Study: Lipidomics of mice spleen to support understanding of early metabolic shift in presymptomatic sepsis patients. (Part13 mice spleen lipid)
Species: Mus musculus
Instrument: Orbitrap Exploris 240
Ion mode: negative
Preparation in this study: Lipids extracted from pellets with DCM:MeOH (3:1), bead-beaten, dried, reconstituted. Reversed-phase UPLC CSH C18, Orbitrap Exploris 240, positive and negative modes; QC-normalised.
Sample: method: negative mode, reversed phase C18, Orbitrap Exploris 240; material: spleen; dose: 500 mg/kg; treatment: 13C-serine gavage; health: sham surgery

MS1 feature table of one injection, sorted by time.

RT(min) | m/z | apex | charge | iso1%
5.74 | 217.866 | 2.1e5 | - | -
5.74 | 261.892 | 2.0e5 | - | -
5.74 | 789.144 | 1.6e5 | - | -
5.74 | 231.917 | 1.4e5 | - | -
5.74 | 868.003 | 1.4e5 | 1 | 80
5.74 | 790.145 | 1.3e5 | - | -
5.76 | 219.845 | 7.1e5 | - | -
5.76 | 840.009 | 5.0e5 | 1 | 59
5.76 | 838.011 | 4.5e5 | 1 | 63
5.76 | 829.980 | 1.2e5 | 1 | 54
5.76 | 937.998 | 1.0e5 | 1 | 84
5.77 | 774.529 | 3.9e5 | 1 | 46
5.77 | 863.162 | 2.8e5 | 1 | 82
5.77 | 952.051 | 1.8e5 | 1 | 87
5.77 | 944.020 | 1.4e5 | 1 | 74
5.77 | 979.130 | 1.2e5 | 1 | 97
5.77 | 942.024 | 1.1e5 | 1 | 82
5.78 | 817.157 | 1.5e5 | 1 | 83
5.82 | 205.840 | 4.3e5 | - | -
5.83 | 803.105 | 6.6e5 | 1 | 74
5.83 | 1020.018 | 6.2e5 | 1 | 77
5.83 | 1007.148 | 5.0e5 | 1 | 94
5.83 | 1018.020 | 4.4e5 | 1 | 98
5.83 | 931.131 | 3.4e5 | 1 | 59
5.83 | 1038.078 | 3.1e5 | 1 | 94
5.83 | 849.111 | 1.1e5 | - | -
5.83 | 952.138 | 1.0e5 | - | -
5.84 | 956.151 | 3.4e5 | 1 | 78
5.84 | 929.132 | 2.8e5 | 1 | 84
5.84 | 733.549 | 2.4e5 | - | -
5.86 | 209.834 | 1.8e5 | - | -
5.88 | 788.073 | 4.4e5 | 1 | 63
5.88 | 782.040 | 3.9e5 | 1 | 49
5.88 | 808.513 | 3.7e5 | - | -
5.88 | 770.013 | 3.4e5 | 1 | 44
5.88 | 768.016 | 2.3e5 | 1 | 63
5.88 | 792.065 | 1.1e5 | 1 | 48
5.88 | 734.552 | 9.8e4 | 1 | 37
5.90 | 859.533 | 3.7e5 | 1 | 48
5.92 | 809.516 | 2.2e5 | - | -
